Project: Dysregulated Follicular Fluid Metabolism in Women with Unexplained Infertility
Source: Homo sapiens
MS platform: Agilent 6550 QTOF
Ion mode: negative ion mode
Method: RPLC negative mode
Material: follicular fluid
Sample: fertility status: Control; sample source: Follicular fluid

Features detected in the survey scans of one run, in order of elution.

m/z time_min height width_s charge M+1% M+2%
779.3055 6.99 1.5e3 19 - - -
274.9869 6.99 1.4e3 130 - - -
775.2964 6.99 1.4e3 16 - - -
140.9908 6.99 1.3e3 70 - - -
166.9889 6.99 1.2e3 107 - - -
362.9925 7.03 3.6e3 102 - - -
348.9854 7.03 3.6e3 130 - - -
322.9867 7.03 3.4e3 156 - - -
552.9379 7.03 3.2e3 138 - - -
426.9848 7.03 3.1e3 57 - - -
496.9925 7.03 3.0e3 101 - - -
382.9906 7.03 2.8e3 138 - - -
278.9814 7.03 2.8e3 173 - - -
204.9845 7.03 2.8e3 201 - - -
192.9845 7.03 2.7e3 204 - - -
334.9869 7.03 2.6e3 157 - - -
246.9914 7.03 2.4e3 111 - - -
154.9879 7.03 2.2e3 117 - - -
283.1840 7.03 2.0e3 68 - - -
244.9789 7.03 1.9e3 140 - - -
224.9912 7.03 1.8e3 82 - - -
460.2796 7.11 6.3e3 35 1 34 -
400.9906 7.11 4.5e3 108 - - -
869.4430 7.11 4.3e3 24 - - -
394.9866 7.11 3.8e3 62 - - -
472.9925 7.11 3.7e3 144 - - -
486.9963 7.11 3.4e3 193 - - -
298.9867 7.11 3.0e3 123 - - -
328.9812 7.11 2.9e3 124 - - -
519.0020 7.11 2.8e3 105 - - -
424.9894 7.11 2.8e3 55 - - -
326.9855 7.11 2.7e3 85 - - -
863.5299 7.11 2.7e3 24 - - -
364.9862 7.11 2.6e3 120 - - -
286.9868 7.11 2.5e3 123 - - -
280.9844 7.11 2.4e3 118 - - -
284.9863 7.11 2.3e3 133 - - -
579.0058 7.11 2.1e3 39 - - -
312.9904 7.11 1.7e3 106 - - -
186.9931 7.11 1.5e3 38 - - -
379.2285 7.11 1.5e3 32 - - -
393.1660 7.11 1.4e3 34 - - -
939.4943 7.15 7.5e3 18 1 49 -
339.1562 7.15 4.5e3 41 - - -
418.9838 7.15 4.1e3 94 - - -
386.9854 7.15 3.9e3 108 - - -
368.9851 7.15 3.9e3 143 - - -
354.9807 7.15 3.9e3 89 - - -
360.9842 7.15 3.7e3 138 - - -
316.9792 7.15 3.7e3 142 - - -
479.2470 7.15 3.6e3 72 - - -
336.9840 7.15 3.5e3 127 - - -
396.9862 7.15 3.3e3 130 - - -
454.9922 7.15 3.3e3 132 - - -
392.9828 7.15 3.3e3 27 - - -
438.9878 7.15 3.2e3 58 - - -
408.9864 7.15 3.2e3 148 - - -
433.2678 7.15 3.1e3 31 - - -
472.2797 7.15 3.0e3 35 - - -
530.9963 7.15 3.0e3 179 - - -
384.9875 7.15 3.0e3 165 - - -
533.0005 7.15 2.9e3 130 - - -
460.9923 7.15 2.8e3 174 - - -
352.9830 7.15 2.8e3 161 - - -
378.9839 7.15 2.8e3 94 - - -
501.0008 7.15 2.7e3 68 - - -
264.9842 7.15 2.6e3 114 - - -
468.9988 7.15 2.6e3 94 - - -
510.9978 7.15 2.6e3 65 - - -
324.9858 7.15 2.6e3 161 - - -
410.9888 7.15 2.6e3 177 - - -
307.1801 7.15 2.5e3 21 - - -
292.9822 7.15 2.4e3 101 - - -
370.9851 7.15 2.4e3 97 - - -
318.9849 7.15 2.3e3 101 - - -
346.9857 7.15 2.3e3 159 - - -
300.9894 7.15 2.1e3 141 - - -
276.9848 7.15 2.0e3 98 - - -
230.9830 7.15 2.0e3 84 - - -
463.1620 7.15 1.5e3 27 - - -
288.9899 7.15 1.5e3 114 - - -
611.0128 7.15 1.4e3 26 - - -
161.8404 7.15 1.3e3 18 - - -
937.4844 7.22 5.7e3 26 1 54 -
374.9865 7.22 4.5e3 59 - - -
266.9814 7.22 4.4e3 206 - - -
406.9861 7.22 4.1e3 94 - - -
504.9972 7.22 3.8e3 143 - - -
356.9862 7.22 3.8e3 147 - - -
448.9907 7.22 3.6e3 139 - - -
342.9812 7.22 3.4e3 166 - - -
440.9900 7.22 3.4e3 167 - - -
372.9867 7.22 3.2e3 124 - - -
484.9915 7.22 3.2e3 123 - - -
456.9898 7.22 3.1e3 157 - - -
340.9830 7.22 3.0e3 122 - - -
469.2797 7.22 2.9e3 52 - - -
482.9925 7.22 2.9e3 146 - - -
428.9892 7.22 2.8e3 68 - - -
422.9880 7.22 2.8e3 110 - - -
464.9921 7.22 2.8e3 140 - - -
420.9890 7.22 2.8e3 134 - - -
568.2804 7.22 2.7e3 33 - - -
290.9801 7.22 2.6e3 37 - - -
514.9982 7.22 2.6e3 46 - - -
338.9882 7.22 2.4e3 188 - - -
240.9849 7.22 2.3e3 137 - - -
180.9837 7.22 2.3e3 213 - - -
306.9854 7.22 2.3e3 131 - - -
539.0000 7.22 2.2e3 77 - - -
507.0010 7.22 2.1e3 91 - - -
272.9875 7.22 2.1e3 129 - - -
332.9854 7.22 2.1e3 120 - - -
467.2806 7.22 1.9e3 14 - - -
244.9011 7.22 1.9e3 71 - - -
222.9938 7.22 1.8e3 63 - - -
232.9796 7.22 1.5e3 45 - - -
465.2291 7.29 5.1e3 30 1 30 -
455.1515 7.29 5.1e3 33 - - -
380.9832 7.29 4.5e3 80 - - -
424.2360 7.29 4.0e3 30 - - -
304.9808 7.29 3.9e3 30 - - -
474.2292 7.29 3.7e3 26 - - -
453.2746 7.29 3.6e3 30 - - -
453.1378 7.29 3.5e3 34 - - -
490.9895 7.29 3.5e3 137 - - -
412.9882 7.29 3.3e3 143 - - -
457.1624 7.29 3.3e3 41 - - -
414.9868 7.29 3.2e3 125 - - -
390.9879 7.29 3.2e3 100 - - -
480.9960 7.29 3.2e3 65 - - -
402.9869 7.29 3.0e3 146 - - -
444.9887 7.29 2.8e3 88 - - -
458.9895 7.29 2.8e3 146 - - -
330.9875 7.29 2.8e3 116 - - -
228.9848 7.29 2.6e3 106 - - -
543.0000 7.29 2.4e3 104 - - -
282.9809 7.29 2.3e3 147 - - -
310.9854 7.29 2.2e3 144 - - -
296.9896 7.29 1.9e3 86 - - -
320.9846 7.29 1.9e3 71 - - -
246.8981 7.29 1.6e3 94 - - -
599.0067 7.29 1.6e3 14 - - -
262.9893 7.29 1.5e3 159 - - -
497.2873 7.34 5.3e3 25 - - -
416.9845 7.34 3.6e3 172 - - -
536.9989 7.34 3.2e3 126 - - -
470.9911 7.34 3.0e3 153 - - -
452.9918 7.34 3.0e3 90 - - -
492.9862 7.34 3.0e3 118 - - -
494.9795 7.34 3.0e3 60 - - -
388.9866 7.34 2.8e3 143 - - -
404.9864 7.34 2.7e3 132 - - -
478.9914 7.34 2.5e3 60 - - -
302.9828 7.34 2.3e3 142 - - -
178.9860 7.34 1.8e3 136 - - -
291.1557 7.34 1.8e3 84 - - -
218.9836 7.34 1.8e3 53 - - -
593.0074 7.34 1.7e3 70 - - -
337.2290 7.41 6.4e3 41 - - -
295.1300 7.41 5.2e3 51 - - -
398.9876 7.41 3.7e3 119 - - -
436.9923 7.41 3.7e3 87 - - -
846.4993 7.41 3.5e3 26 1 59 -
432.9914 7.41 3.4e3 154 - - -
466.9904 7.41 3.3e3 155 - - -
673.4214 7.41 2.7e3 18 - - -
613.3455 7.41 2.7e3 26 - - -
704.4011 7.41 2.1e3 18 - - -
310.8304 7.41 2.1e3 131 - - -
381.0548 7.41 2.1e3 22 - - -
310.9893 7.41 2.1e3 59 - - -
593.3172 7.41 2.0e3 18 - - -
327.0949 7.41 1.6e3 33 - - -
535.2569 7.41 1.5e3 18 - - -
897.6029 7.47 6.0e3 22 1 55 -
375.0382 7.47 4.6e3 37 - - -
683.3137 7.47 4.0e3 37 1 35 -
761.4383 7.47 3.9e3 30 - - -
685.3271 7.47 3.9e3 40 - - -
434.9869 7.47 3.8e3 155 - - -
385.0696 7.47 3.8e3 40 - - -
665.3541 7.47 3.6e3 40 - - -
392.9888 7.47 3.2e3 67 - - -
498.9926 7.47 3.1e3 150 - - -
844.4848 7.47 3.0e3 22 - - -
522.9944 7.47 3.0e3 130 - - -
516.2825 7.47 2.9e3 26 - - -
631.2279 7.47 2.7e3 31 - - -
848.5124 7.47 2.7e3 22 - - -
599.2416 7.47 2.5e3 33 - - -
537.2705 7.47 2.4e3 38 - - -
959.6162 7.47 2.2e3 15 - - -
816.4540 7.47 1.9e3 25 - - -
268.9876 7.47 1.4e3 22 - - -
849.3967 7.53 5.5e3 33 1 54 -
283.1301 7.53 5.5e3 48 - - -
747.4211 7.53 4.3e3 30 1 47 -
655.2791 7.53 3.4e3 40 - - -
663.3451 7.53 3.3e3 40 - - -
317.2037 7.53 3.0e3 33 - - -
394.9923 7.53 2.8e3 22 - - -
329.2043 7.53 2.8e3 31 - - -
550.9901 7.53 2.3e3 49 - - -
223.1717 7.53 2.3e3 22 - - -
794.3891 7.53 1.8e3 19 - - -
359.0602 7.53 1.8e3 19 - - -
605.0067 7.53 1.5e3 57 - - -
613.2286 7.53 1.4e3 22 - - -
528.2529 7.60 4.7e3 38 1 39 -
301.1122 7.60 4.5e3 37 - - -
243.1898 7.60 3.7e3 59 - - -
605.2174 7.60 3.4e3 36 - - -
687.3415 7.60 3.3e3 33 - - -
512.9974 7.60 3.1e3 176 - - -
786.4118 7.60 3.0e3 22 1 58 -
611.2322 7.60 2.9e3 37 - - -
264.9868 7.60 2.6e3 70 - - -
220.9803 7.60 2.1e3 176 - - -
579.0027 7.60 1.9e3 22 - - -
590.3377 7.66 4.4e3 37 - - -
450.9891 7.66 3.5e3 100 - - -
835.3933 7.66 2.8e3 29 - - -
865.3912 7.66 2.8e3 22 - - -
272.2245 7.66 2.7e3 29 - - -
424.9877 7.66 2.5e3 79 - - -
633.3007 7.66 2.4e3 41 - - -
900.5705 7.66 2.2e3 19 1 66 -
457.2506 7.66 1.7e3 26 - - -
615.0056 7.66 1.6e3 64 - - -
554.9348 7.66 1.5e3 113 - - -
389.2607 7.72 5.9e3 29 - - -
627.3601 7.72 3.9e3 33 1 48 -
361.2273 7.72 3.2e3 40 - - -
425.2399 7.72 2.7e3 48 - - -
441.2534 7.72 2.2e3 40 - - -
635.3142 7.72 2.0e3 30 - - -
461.2865 7.72 1.7e3 29 - - -
413.2606 7.78 3.0e3 51 - - -
550.9963 7.78 2.6e3 71 - - -
316.9840 7.78 2.4e3 68 - - -
252.9852 7.78 1.5e3 18 - - -
572.2965 7.78 1.4e3 14 - - -
711.4329 7.84 5.4e3 33 1 43 -
445.2839 7.84 5.4e3 43 - - -
444.2726 7.84 4.4e3 32 - - -
376.2612 7.84 4.0e3 28 - - -
737.3713 7.84 3.5e3 25 1 54 -
709.4213 7.84 2.6e3 21 - - -
576.3440 7.84 2.1e3 25 - - -
839.5881 7.84 1.8e3 14 - - -
817.4528 7.84 1.7e3 33 - - -
585.2785 7.90 7.6e3 35 1 39 -
511.2646 7.90 3.6e3 58 - - -
174.8337 7.90 2.5e3 58 - - -
339.2460 7.90 2.4e3 29 - - -
507.1993 7.90 2.4e3 21 - - -
354.9854 7.90 2.4e3 58 - - -
372.9898 7.90 2.3e3 57 - - -
656.3290 7.90 2.2e3 21 - - -
473.2869 7.90 2.1e3 29 - - -
731.3527 7.90 2.1e3 25 - - -
344.9853 7.90 1.7e3 14 - - -
511.2081 7.90 1.7e3 25 - - -
430.9858 7.96 3.2e3 91 - - -
158.8414 7.96 2.4e3 389 - - -
347.2880 7.96 1.9e3 17 - - -
689.4330 8.02 5.7e3 24 1 46 -
597.2991 8.02 3.1e3 25 - - -
488.9914 8.02 2.7e3 113 - - -
756.4340 8.02 2.6e3 24 - - -
520.9957 8.02 2.5e3 149 - - -
489.2536 8.02 2.4e3 25 - - -
685.4902 8.02 2.3e3 14 - - -
446.9870 8.02 2.3e3 82 - - -
857.4839 8.02 2.3e3 17 - - -
543.2494 8.02 2.2e3 24 - - -
465.2078 8.02 2.1e3 25 - - -
585.0068 8.02 2.0e3 62 - - -
363.2428 8.02 2.0e3 25 - - -
328.9863 8.02 1.8e3 17 - - -
553.9361 8.02 1.8e3 122 - - -
916.5336 8.07 4.4e3 49 1 73 54
355.1047 8.07 3.2e3 35 - - -
514.9952 8.07 2.6e3 55 - - -
540.9985 8.07 2.3e3 74 - - -
864.4973 8.07 2.1e3 21 - - -
667.4440 8.07 1.9e3 17 - - -
227.1960 8.13 6.3e3 31 - - -
615.2368 8.13 3.6e3 27 - - -
407.2387 8.13 3.2e3 24 - - -
488.9889 8.13 3.0e3 60 - - -
528.9988 8.13 2.8e3 127 - - -
341.2567 8.13 2.4e3 17 - - -
394.9892 8.13 2.3e3 31 - - -
575.0033 8.13 2.1e3 134 - - -
902.5920 8.13 1.8e3 32 - - -
474.2541 8.20 5.0e3 30 - - -
611.3674 8.20 4.1e3 30 - - -
480.9898 8.20 3.0e3 75 - - -
462.9920 8.20 3.0e3 130 - - -
595.0033 8.20 2.8e3 148 - - -
502.9924 8.20 2.7e3 153 - - -
577.0031 8.20 2.6e3 136 - - -
599.2930 8.20 2.5e3 17 - - -
611.0055 8.20 2.4e3 114 - - -
366.9883 8.20 2.4e3 17 - - -
369.2567 8.20 2.1e3 32 - - -
823.5923 8.20 2.1e3 20 - - -
355.2429 8.20 1.7e3 17 - - -
778.4578 8.25 6.7e3 23 1 55 -
806.4555 8.25 6.6e3 17 1 50 -
943.5565 8.25 4.2e3 20 1 76 -
351.1566 8.25 3.7e3 53 - - -
658.3475 8.25 3.5e3 23 - - -
802.4747 8.25 3.4e3 30 - - -
383.2529 8.25 3.2e3 20 - - -
968.5629 8.25 3.2e3 16 - - -
498.9227 8.25 3.2e3 37 - - -
508.9943 8.25 3.1e3 134 - - -
452.9883 8.25 3.0e3 62 - - -
548.9966 8.25 3.0e3 162 - - -
497.2954 8.25 2.9e3 27 - - -
500.9925 8.25 2.8e3 105 - - -
581.2324 8.25 2.6e3 24 - - -
534.9952 8.25 2.6e3 85 - - -
574.3147 8.25 2.5e3 16 - - -
814.4580 8.25 2.3e3 12 - - -
576.2768 8.29 7.5e3 26 1 44 -
766.4228 8.29 7.3e3 16 1 41 -
269.2057 8.29 6.9e3 80 - - -
593.2632 8.29 4.7e3 39 - - -
515.2980 8.29 4.3e3 40 - - -
587.0015 8.29 3.3e3 93 - - -
861.4315 8.29 3.2e3 12 - - -
451.2968 8.29 3.1e3 24 - - -
546.9995 8.29 2.9e3 113 - - -
599.0017 8.29 2.9e3 97 - - -
468.9895 8.29 2.8e3 95 - - -
572.9993 8.29 2.7e3 145 - - -
516.9938 8.29 2.6e3 134 - - -
442.9905 8.29 2.6e3 150 - - -
621.0075 8.29 2.4e3 131 - - -
561.0018 8.29 2.4e3 136 - - -
335.2161 8.29 2.3e3 45 - - -
368.9905 8.29 2.1e3 29 - - -
969.5756 8.35 7.1e3 15 1 81 -
662.3205 8.35 5.3e3 32 1 39 -
487.3148 8.35 5.1e3 13 - - -
934.5977 8.35 4.9e3 21 1 60 -
948.5819 8.35 4.5e3 12 - - -
993.5793 8.35 4.0e3 18 - - -
554.9966 8.35 3.4e3 147 - - -
566.9977 8.35 3.3e3 103 - - -
474.9908 8.35 3.1e3 156 - - -
532.9942 8.35 2.9e3 55 - - -
565.0026 8.35 2.9e3 94 - - -
546.9958 8.35 2.8e3 77 - - -
842.4261 8.35 2.7e3 13 - - -
613.0039 8.35 2.7e3 127 - - -
510.9927 8.35 2.7e3 91 - - -
617.2636 8.35 2.6e3 40 - - -
526.9977 8.35 2.6e3 152 - - -
538.9935 8.35 2.5e3 83 - - -
591.0053 8.35 2.5e3 95 - - -
524.9945 8.35 2.5e3 153 - - -
697.4537 8.35 2.5e3 29 - - -
788.4567 8.35 2.4e3 15 - - -
625.0036 8.35 2.4e3 109 - - -
518.9928 8.35 2.3e3 81 - - -
641.0110 8.35 2.3e3 72 - - -
623.0072 8.35 2.3e3 67 - - -
603.0029 8.35 2.3e3 130 - - -
639.0075 8.35 2.2e3 75 - - -
347.2129 8.35 2.1e3 63 - - -
828.4889 8.40 6.9e3 22 1 40 -
325.2300 8.40 4.6e3 28 - - -
619.0056 8.40 3.9e3 93 - - -
463.2965 8.40 3.7e3 42 - - -
287.2169 8.40 3.4e3 39 - - -
569.0005 8.40 3.1e3 145 - - -
583.0028 8.40 2.9e3 147 - - -
604.9995 8.40 2.9e3 113 - - -
506.9914 8.40 2.9e3 114 - - -
563.0010 8.40 2.8e3 152 - - -
343.2221 8.40 2.7e3 32 - - -
494.9900 8.40 2.6e3 55 - - -
542.9942 8.40 2.5e3 52 - - -
615.0111 8.40 2.5e3 43 - - -
584.9983 8.40 2.5e3 89 - - -
589.0026 8.40 2.5e3 122 - - -
475.2931 8.40 2.4e3 25 - - -
478.9897 8.40 2.3e3 62 - - -
609.0063 8.40 2.1e3 138 - - -
659.0127 8.40 2.0e3 80 - - -
689.3754 8.40 1.8e3 12 - - -
439.2417 8.46 6.2e3 48 1 37 -
632.3079 8.46 6.0e3 29 1 38 -
872.5182 8.46 5.7e3 25 1 50 -
840.4765 8.46 5.1e3 25 1 48 -
